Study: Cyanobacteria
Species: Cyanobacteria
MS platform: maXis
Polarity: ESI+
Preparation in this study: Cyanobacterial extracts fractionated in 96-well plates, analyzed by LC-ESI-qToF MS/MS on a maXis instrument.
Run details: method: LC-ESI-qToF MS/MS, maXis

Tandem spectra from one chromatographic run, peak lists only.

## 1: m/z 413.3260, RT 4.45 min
#Product m/z,Abund
124.962,4
159.121,4
204.112,5
213.036,5
238.134,5
255.132,4
283.181,4
297.138,4
324.209,6
325.171,6
340.196,4
347.195,24
348.206,5
365.206,4
394.356,4
411.247,7
411.302,10
413.322,100

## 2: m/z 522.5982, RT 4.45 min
#Product m/z,Abund
95.054,7
153.121,7
163.108,8
255.227,8
285.278,6
290.095,7
311.258,9
341.180,7
397.045,8
415.404,7
431.371,6
469.411,9
480.991,7
509.427,9
519.238,6
519.358,7
519.861,7
522.597,100

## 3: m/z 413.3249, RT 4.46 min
#Product m/z,Abund
164.961,4
173.093,3
195.058,3
203.101,3
213.164,4
243.143,3
266.218,5
285.143,3
305.244,4
306.184,3
313.273,3
326.170,4
347.199,11
371.161,8
396.688,5
410.253,5
411.261,4
413.324,100

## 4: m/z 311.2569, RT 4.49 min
#Product m/z,Abund
139.038,8
149.099,8
151.110,6
171.090,8
171.130,6
185.044,6
203.087,7
215.022,8
233.090,8
272.276,7
277.218,6
280.115,8
290.916,7
294.106,8
309.122,5
309.207,9
311.255,100

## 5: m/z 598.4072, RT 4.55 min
#Product m/z,Abund
95.058,50
207.057,47
217.199,51
233.133,46
255.157,47
317.175,58
323.200,100
324.198,55
341.181,53
341.318,59
343.185,47
350.154,50
450.735,47
455.357,73
497.947,52
563.341,47
595.363,88
596.367,84

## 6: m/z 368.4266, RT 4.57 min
#Product m/z,Abund
109.104,70
139.038,75
152.988,93
179.179,87
181.097,78
185.101,98
211.158,100
215.139,83
218.092,80
247.146,72
297.203,73
324.357,80
325.699,82
326.306,90
329.180,87
351.294,85
353.246,80
366.298,72

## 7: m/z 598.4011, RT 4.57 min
#Product m/z,Abund
109.031,6
161.045,6
197.143,7
272.180,6
311.258,9
312.271,7
323.195,100
324.203,16
335.196,8
336.197,8
347.194,17
429.104,8
448.026,8
455.314,8
580.466,6
595.258,7
595.405,7
598.408,6

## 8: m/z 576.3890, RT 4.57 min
#Product m/z,Abund
109.105,58
121.102,42
170.157,47
189.136,45
248.161,38
252.089,44
277.179,42
289.252,36
291.120,36
312.274,45
323.194,100
341.180,40
347.118,36
413.386,36
438.385,42
568.796,39
573.405,64
574.391,38

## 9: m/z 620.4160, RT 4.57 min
#Product m/z,Abund
143.082,18
185.069,25
215.096,19
287.332,19
311.253,23
319.219,18
323.193,32
341.178,100
347.195,86
353.229,24
492.385,21
494.346,20
533.217,45
533.381,36
573.418,23
617.397,18
617.444,31
618.352,21

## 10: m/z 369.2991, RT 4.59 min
#Product m/z,Abund
91.052,2
123.080,2
129.075,3
149.094,2
161.136,3
163.110,2
216.909,2
243.021,2
268.189,2
289.135,2
289.259,3
325.214,3
357.183,2
359.715,2
367.146,3
367.232,7
367.278,4
369.298,100

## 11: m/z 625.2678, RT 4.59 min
#Product m/z,Abund
223.152,9
311.258,16
323.197,16
347.194,100
348.198,10
480.217,9
489.214,9
493.350,10
533.216,9
534.228,9
551.215,11
552.236,11
553.236,13
561.214,10
580.236,10
622.483,16
623.405,15
625.267,65

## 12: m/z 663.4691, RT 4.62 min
#Product m/z,Abund
142.942,10
159.116,10
173.059,12
227.092,13
235.161,13
257.094,11
269.168,12
355.226,11
375.170,11
381.293,11
407.166,11
463.222,11
535.371,13
536.372,16
575.390,17
661.415,17
661.461,37
663.463,100

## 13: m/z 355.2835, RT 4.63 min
#Product m/z,Abund
110.035,1
149.133,2
234.158,3
235.161,1
307.228,1
311.189,2
313.177,1
332.302,2
351.276,1
352.256,2
353.212,40
353.263,2
355.281,100

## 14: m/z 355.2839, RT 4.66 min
#Product m/z,Abund
129.066,5
134.987,5
235.170,5
257.193,5
268.169,6
275.200,5
280.311,5
285.173,5
295.911,5
303.181,5
312.221,5
319.116,5
334.206,5
342.181,5
353.164,7
353.214,37
353.271,6
355.282,100

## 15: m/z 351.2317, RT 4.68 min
#Product m/z,Abund
93.068,6
155.015,7
181.126,6
201.100,8
221.117,7
235.131,19
267.161,9
270.184,7
273.178,17
276.088,6
285.174,8
286.183,9
313.122,6
319.692,7
331.296,8
349.209,100
349.267,13
351.231,83

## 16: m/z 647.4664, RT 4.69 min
#Product m/z,Abund
313.273,10
323.157,10
343.181,9
382.236,9
467.265,9
472.409,11
476.274,9
479.878,10
495.773,9
540.238,9
548.324,10
561.373,10
577.176,9
644.362,10
644.482,10
645.380,18
645.477,10
647.463,100

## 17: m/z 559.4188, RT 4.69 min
#Product m/z,Abund
177.128,7
205.079,7
217.117,7
223.127,7
236.986,8
285.244,7
291.171,7
313.213,7
343.234,7
390.307,7
443.362,7
451.368,8
489.293,7
556.269,10
556.380,7
557.343,7
557.384,10
559.416,100

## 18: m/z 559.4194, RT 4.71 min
#Product m/z,Abund
109.107,6
129.068,5
169.081,5
207.140,5
225.162,6
305.175,9
311.204,6
314.190,5
315.299,5
326.168,5
336.301,6
405.349,5
411.720,6
480.231,5
515.437,5
556.550,5
557.391,7
559.417,100

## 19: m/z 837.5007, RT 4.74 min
#Product m/z,Abund
184.074,11
185.042,17
223.096,9
373.115,9
383.163,13
497.309,25
498.307,10
569.324,37
638.397,11
679.401,13
680.403,11
733.444,13
791.442,10
803.494,12
804.499,12
834.516,12
835.492,16
837.497,100

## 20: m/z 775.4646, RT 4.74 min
#Product m/z,Abund
283.016,12
295.124,12
367.179,15
384.225,13
447.193,14
493.268,20
521.233,18
565.304,18
579.321,19
648.356,13
649.361,13
673.359,15
675.369,16
715.402,21
731.425,13
757.438,17
773.518,13
775.460,100

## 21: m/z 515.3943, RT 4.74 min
#Product m/z,Abund
117.070,4
166.141,5
192.104,4
203.146,4
215.113,5
222.158,4
283.154,4
311.209,5
344.298,4
380.268,5
387.239,5
387.701,5
391.229,4
477.338,4
497.282,4
513.303,7
513.358,7
515.391,100

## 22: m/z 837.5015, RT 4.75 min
#Product m/z,Abund
315.106,6
343.136,8
383.168,4
415.152,5
497.309,11
498.312,6
569.327,14
598.363,4
639.373,8
679.400,20
680.413,5
733.452,8
734.456,5
791.458,4
792.461,4
803.496,5
804.491,5
837.497,100

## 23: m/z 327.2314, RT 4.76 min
#Product m/z,Abund
135.114,4
155.035,6
163.148,4
169.100,4
175.147,5
185.135,5
215.171,4
251.127,5
286.308,4
289.239,6
312.243,4
325.163,5
325.216,18
325.272,33
327.230,100

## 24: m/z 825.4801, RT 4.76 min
#Product m/z,Abund
184.070,9
491.260,22
492.256,13
563.275,11
569.385,9
697.396,13
765.417,9
766.430,9
779.433,39
780.441,21
781.444,10
807.464,9
808.473,9
809.454,9
821.510,9
822.495,9
823.531,9
825.474,100

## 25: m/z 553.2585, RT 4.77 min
#Product m/z,Abund
189.166,7
231.044,7
237.220,11
297.179,7
299.195,70
300.198,9
343.193,10
351.153,6
383.220,6
386.722,8
400.208,9
419.183,10
440.409,6
495.402,6
525.340,7
533.300,7
537.437,7
553.259,100

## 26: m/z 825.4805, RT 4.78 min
#Product m/z,Abund
301.090,5
491.266,9
497.311,5
529.244,5
543.285,5
658.359,5
697.392,8
698.393,6
699.392,5
765.417,14
766.421,7
779.430,12
780.429,7
808.468,7
821.501,5
822.503,10
823.521,10
825.476,100

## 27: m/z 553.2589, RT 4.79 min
#Product m/z,Abund
162.006,8
200.957,7
233.102,7
237.051,7
247.209,7
278.077,6
299.199,19
300.194,10
300.337,7
329.225,7
400.688,8
419.177,9
429.274,7
485.195,13
497.348,6
536.474,7
551.365,14
553.256,100

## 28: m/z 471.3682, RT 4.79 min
#Product m/z,Abund
136.987,6
164.098,6
179.107,7
189.164,6
255.091,5
307.238,6
337.701,9
351.253,7
355.189,5
407.212,5
409.241,5
412.218,5
468.362,6
468.546,10
468.808,5
469.288,5
469.346,12
471.367,100

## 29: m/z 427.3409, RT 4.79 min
#Product m/z,Abund
149.103,5
166.082,5
175.094,4
201.005,5
225.161,5
241.157,4
245.226,6
254.287,4
259.147,5
297.183,5
330.161,4
343.268,4
350.220,4
382.304,4
385.208,5
394.262,6
411.353,5
427.338,100

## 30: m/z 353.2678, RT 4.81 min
#Product m/z,Abund
125.958,3
174.989,2
181.153,3
185.009,5
213.173,3
240.141,3
273.255,2
295.281,2
311.153,4
313.173,3
313.222,4
313.288,3
327.163,3
331.301,4
345.425,3
350.277,3
351.259,3
353.266,100

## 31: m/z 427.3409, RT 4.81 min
#Product m/z,Abund
142.044,6
151.096,5
153.128,5
169.024,8
187.042,5
190.991,7
195.028,6
226.952,9
245.107,6
294.078,6
300.696,6
341.171,9
342.185,6
347.192,8
353.267,13
368.087,6
425.331,8
427.339,100

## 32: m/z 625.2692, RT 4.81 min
#Product m/z,Abund
451.204,17
452.230,9
466.234,17
475.254,9
492.222,9
493.257,10
494.261,7
495.265,6
503.240,10
511.405,8
521.254,10
538.252,16
539.262,11
551.241,6
565.242,13
623.277,6
623.391,8
625.265,100

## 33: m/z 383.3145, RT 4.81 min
#Product m/z,Abund
133.095,6
145.096,6
167.022,7
172.112,7
175.141,8
178.122,7
203.138,9
295.240,6
299.196,7
307.181,8
307.224,22
312.192,6
324.322,10
339.018,8
341.173,8
369.298,6
381.256,9
383.314,100

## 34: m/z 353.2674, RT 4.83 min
#Product m/z,Abund
109.096,5
245.064,6
280.228,5
291.303,6
295.191,6
296.302,6
308.746,5
311.202,6
313.286,5
322.249,6
331.196,5
350.754,7
351.234,3
353.265,100

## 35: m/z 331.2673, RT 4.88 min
#Product m/z,Abund
95.086,11
109.100,10
123.118,11
135.123,8
139.127,7
139.146,10
141.162,9
155.181,8
161.138,11
209.155,7
221.223,12
239.237,75
240.238,18
257.246,11
275.193,9
313.274,100
314.277,25
329.247,16

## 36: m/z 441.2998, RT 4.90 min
#Product m/z,Abund
111.042,11
129.053,5
147.064,4
181.126,4
244.145,4
251.120,4
289.289,4
299.253,6
313.272,5
371.160,7
372.169,4
423.371,7
438.500,4
439.239,7
439.283,4
439.336,8
439.501,4
441.297,100

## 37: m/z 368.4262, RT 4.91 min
#Product m/z,Abund
91.061,2
91.965,3
117.052,2
161.000,2
161.132,3
187.116,2
193.015,2
224.123,2
230.155,2
268.262,8
285.124,2
324.324,50
325.330,14
327.197,3
359.266,2
366.230,3
366.268,2
368.425,100

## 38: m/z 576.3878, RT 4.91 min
#Product m/z,Abund
133.083,17
177.113,19
207.129,7
237.069,8
282.278,9
321.130,8
355.207,7
383.236,7
405.228,10
419.285,7
447.302,12
573.400,20
573.434,27
573.579,7
574.287,8
574.347,9
574.436,11
576.384,100

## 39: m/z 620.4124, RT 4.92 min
#Product m/z,Abund
147.040,36
161.126,36
240.128,40
255.170,40
283.148,34
288.198,34
307.227,61
313.263,49
374.180,34
522.592,43
523.232,39
538.253,95
565.243,100
584.391,36
617.405,46
617.459,48
618.417,43
618.479,45

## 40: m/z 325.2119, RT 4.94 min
#Product m/z,Abund
154.951,5
185.120,6
194.122,7
203.101,6
203.132,7
213.182,7
229.112,6
252.102,5
255.717,5
269.129,7
277.215,7
279.063,6
306.282,5
311.715,10
322.343,7
323.140,12
323.346,11
325.211,100

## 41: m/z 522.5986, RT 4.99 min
#Product m/z,Abund
149.094,7
166.049,7
169.107,7
173.133,7
207.166,7
222.161,7
243.232,9
264.176,7
270.316,10
373.302,11
382.745,7
425.098,8
445.341,7
481.323,8
507.506,7
519.332,15
520.887,7
522.595,100

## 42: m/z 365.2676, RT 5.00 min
#Product m/z,Abund
137.058,13
158.964,14
194.128,15
212.125,13
222.159,12
226.955,12
263.162,95
264.163,31
281.179,13
282.184,11
287.196,60
299.189,27
301.158,12
317.197,16
319.198,13
363.194,12
363.280,11
365.267,100

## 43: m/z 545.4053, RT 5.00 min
#Product m/z,Abund
135.118,8
147.112,8
163.146,7
164.922,7
201.041,9
261.227,7
291.147,8
319.159,7
328.222,8
347.262,9
349.175,7
403.315,7
418.207,7
435.714,7
449.303,8
503.733,7
543.448,7
545.400,100

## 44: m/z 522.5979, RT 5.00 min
#Product m/z,Abund
98.977,7
109.104,9
111.042,7
189.081,7
193.154,6
198.016,7
211.068,7
237.023,7
245.148,6
299.185,6
340.210,7
353.293,6
359.270,6
374.318,7
399.304,7
516.522,6
519.333,7
522.596,100

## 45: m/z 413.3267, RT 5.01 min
#Product m/z,Abund
98.975,8
105.072,7
122.099,8
161.968,7
183.119,6
229.075,7
233.026,7
233.227,6
253.247,11
285.191,8
289.143,6
307.219,6
324.676,8
337.203,6
359.179,8
380.248,7
393.187,6
413.323,100

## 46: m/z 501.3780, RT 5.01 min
#Product m/z,Abund
95.085,10
111.078,8
121.105,11
189.172,8
229.135,8
233.099,8
274.072,9
282.957,11
357.755,8
414.216,9
436.175,8
453.206,8
455.221,13
461.164,9
479.782,8
485.910,9
499.326,13
501.376,100

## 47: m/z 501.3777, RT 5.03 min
#Product m/z,Abund
170.994,9
180.987,7
189.092,8
223.105,7
226.953,8
261.024,7
287.086,9
287.201,7
360.678,9
363.139,7
414.252,9
435.191,8
447.222,7
461.155,8
467.937,8
499.267,7
499.345,8
501.374,100

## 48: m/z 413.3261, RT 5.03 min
#Product m/z,Abund
95.083,10
119.083,9
182.984,9
184.077,10
201.809,11
259.243,11
275.124,14
277.287,11
281.185,9
285.692,12
299.193,18
314.290,10
343.157,11
383.227,13
401.191,10
410.727,11
411.287,10
413.325,100

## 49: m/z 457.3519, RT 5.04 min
#Product m/z,Abund
153.069,6
199.020,6
212.148,7
225.071,6
295.195,6
369.195,7
385.244,8
387.760,7
405.416,6
418.232,7
421.723,7
427.963,6
443.152,6
455.280,6
455.327,6
455.356,8
455.845,6
457.349,100

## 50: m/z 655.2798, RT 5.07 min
#Product m/z,Abund
205.074,8
288.197,8
294.174,9
409.201,9
439.215,8
469.114,8
488.247,8
505.224,9
527.861,8
575.500,8
595.251,8
610.265,10
652.302,8
652.444,12
653.298,11
653.406,13
653.456,15
655.275,100

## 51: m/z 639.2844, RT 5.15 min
#Product m/z,Abund
452.221,5
466.237,4
467.245,7
475.211,8
477.268,5
503.249,5
521.259,5
538.260,11
539.260,5
561.249,13
563.239,4
565.242,5
566.255,5
621.264,6
622.272,9
636.463,5
637.383,6
639.281,100

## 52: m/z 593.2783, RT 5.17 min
#Product m/z,Abund
411.345,13
431.173,7
432.227,8
433.254,7
460.222,13
473.240,8
487.264,6
505.217,11
531.236,9
533.255,38
533.330,7
534.254,7
547.297,8
561.251,8
564.246,7
565.283,11
591.353,7
593.275,100

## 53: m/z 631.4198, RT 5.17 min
#Product m/z,Abund
130.049,10
147.117,12
158.966,11
201.036,11
203.055,20
211.199,11
242.051,9
326.138,10
362.926,12
430.920,12
433.163,10
496.740,10
554.426,10
585.291,10
628.384,20
629.454,20
629.478,14
631.416,100

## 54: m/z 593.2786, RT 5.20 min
#Product m/z,Abund
166.090,3
267.994,2
370.224,3
411.364,4
431.747,3
447.209,3
460.222,6
492.258,3
515.445,3
533.257,12
534.255,3
535.258,3
561.755,3
564.242,4
590.447,3
591.380,7
591.444,4
593.278,100

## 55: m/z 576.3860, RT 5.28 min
#Product m/z,Abund
134.096,9
147.117,9
162.085,8
190.120,9
232.131,9
299.169,8
313.270,11
324.257,8
349.156,9
359.249,11
371.156,9
374.149,8
405.204,8
405.231,13
559.366,9
573.439,36
574.429,21
576.384,100

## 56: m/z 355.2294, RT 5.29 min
#Product m/z,Abund
100.079,5
113.075,5
165.171,8
181.011,6
214.087,6
217.120,6
220.934,7
259.189,5
288.926,8
308.788,6
310.234,6
313.292,15
315.278,5
331.303,14
351.813,5
353.262,12
353.295,9
355.227,100

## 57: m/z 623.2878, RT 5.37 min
#Product m/z,Abund
313.273,4
349.223,4
421.241,5
474.235,4
485.237,5
486.214,5
503.238,4
504.250,4
521.262,5
531.235,15
533.246,6
549.253,6
551.262,4
559.228,4
605.271,11
606.286,4
606.408,4
623.284,100

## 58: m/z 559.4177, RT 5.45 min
#Product m/z,Abund
121.068,11
133.102,9
149.137,11
150.133,14
157.099,9
173.150,13
207.100,10
246.064,9
263.823,12
301.208,100
324.260,12
345.155,9
423.392,9
483.324,11
521.355,9
539.497,12
556.432,15
559.414,14

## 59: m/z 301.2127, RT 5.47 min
#Product m/z,Abund
110.975,7
111.088,6
139.134,6
151.164,7
159.094,6
163.011,6
175.076,6
205.206,6
220.175,6
231.177,6
240.238,21
241.249,7
257.247,25
258.250,39
261.189,6
276.258,9
299.269,11
301.211,100

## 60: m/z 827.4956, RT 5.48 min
#Product m/z,Abund
131.112,13
184.070,14
301.093,12
315.100,14
357.205,12
491.262,15
493.278,21
494.277,12
573.413,24
591.420,12
618.326,14
659.379,20
661.354,22
662.354,31
824.507,16
824.585,14
825.471,28
827.490,100

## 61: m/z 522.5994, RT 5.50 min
#Product m/z,Abund
143.087,7
143.106,8
181.193,8
189.164,7
193.190,7
208.049,8
270.320,7
297.138,7
352.213,8
395.199,6
405.345,6
410.870,7
432.261,7
445.373,8
469.420,7
519.354,7
520.377,8
522.598,100

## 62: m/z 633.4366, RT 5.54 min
#Product m/z,Abund
226.962,13
295.191,20
301.212,38
313.207,33
331.218,16
349.158,12
507.328,12
545.374,12
551.437,21
552.425,13
553.420,20
569.444,11
591.394,19
614.465,12
615.423,11
631.345,11
631.455,38
633.433,100

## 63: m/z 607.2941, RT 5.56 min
#Product m/z,Abund
259.106,3
359.274,3
421.315,3
460.221,4
461.235,4
486.981,3
506.232,3
508.287,3
516.260,4
533.114,3
533.255,11
534.256,8
535.272,12
536.278,3
575.443,3
584.521,4
604.438,3
607.293,100

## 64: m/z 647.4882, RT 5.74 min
#Product m/z,Abund
364.700,20
371.666,21
519.366,29
559.393,25
560.404,26
561.285,48
562.284,27
572.268,25
574.296,36
589.285,100
590.279,100
591.295,43
592.303,23
601.280,30
607.340,20
645.274,50
645.453,22
647.486,42

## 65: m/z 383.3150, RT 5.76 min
#Product m/z,Abund
140.988,9
200.855,8
209.064,9
210.994,9
229.115,8
257.085,7
295.265,9
301.885,8
325.251,8
331.186,7
331.217,9
341.174,8
343.165,10
344.154,8
364.235,8
366.375,10
381.295,10
383.314,100

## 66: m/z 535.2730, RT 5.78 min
#Product m/z,Abund
283.258,3
433.230,3
434.209,3
435.252,5
436.253,3
447.218,9
448.279,3
453.325,3
461.231,2
463.244,2
506.221,3
507.278,13
508.274,3
532.329,3
532.365,3
533.251,4
533.326,3
535.271,100

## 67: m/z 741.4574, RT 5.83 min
#Product m/z,Abund
149.135,6
207.137,6
219.125,6
277.165,8
312.260,6
336.294,5
395.222,5
425.378,5
484.371,6
491.276,6
503.386,5
536.590,6
587.339,6
655.480,6
659.286,7
679.393,6
737.470,7
741.454,100

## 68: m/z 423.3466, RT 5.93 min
#Product m/z,Abund
145.000,7
247.071,8
251.177,9
288.924,19
307.882,7
313.204,9
331.213,8
350.411,8
361.227,7
376.926,7
385.193,7
399.153,9
403.307,7
407.242,7
421.233,7
421.325,10
421.413,8
423.345,100

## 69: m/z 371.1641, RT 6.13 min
#Product m/z,Abund
131.087,4
161.131,5
168.996,4
215.186,4
268.262,11
301.209,9
324.325,27
325.331,5
327.192,7
368.375,4
368.425,31
369.144,4
369.285,4
369.298,4
369.308,7
369.381,22
369.424,15
371.162,100

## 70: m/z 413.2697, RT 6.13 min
#Product m/z,Abund
129.055,3
155.001,2
189.018,3
189.095,3
196.093,2
215.183,3
221.230,3
228.278,2
281.209,3
301.141,5
313.277,3
371.162,21
372.163,6
410.255,2
411.259,3
411.313,4
411.741,2
413.266,100

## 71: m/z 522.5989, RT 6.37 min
#Product m/z,Abund
111.046,2
139.150,3
146.994,2
177.194,2
211.019,2
270.957,2
297.113,2
321.089,2
386.847,2
389.231,2
423.744,2
457.312,3
460.394,2
487.266,2
511.310,2
512.328,2
520.381,2
522.595,100

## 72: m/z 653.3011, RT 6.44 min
#Product m/z,Abund
421.238,7
422.244,5
446.897,5
452.214,5
465.235,6
503.242,7
521.288,5
521.301,4
549.287,10
550.294,7
565.284,4
566.291,16
575.262,8
576.270,5
593.288,4
607.286,4
635.282,5
653.299,100

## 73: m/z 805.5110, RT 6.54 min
#Product m/z,Abund
219.101,10
313.271,14
430.854,9
497.306,32
503.228,9
549.275,11
569.319,26
637.395,12
677.421,26
678.435,19
691.434,9
704.474,9
717.461,25
747.483,11
759.466,23
760.463,10
803.641,9
805.508,100

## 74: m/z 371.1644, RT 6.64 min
#Product m/z,Abund
101.063,10
133.100,8
143.080,8
201.762,9
206.199,8
248.139,8
285.013,9
301.209,10
302.217,11
324.323,17
324.354,15
325.323,18
355.279,8
368.429,22
369.302,13
369.381,52
369.429,21
371.161,100
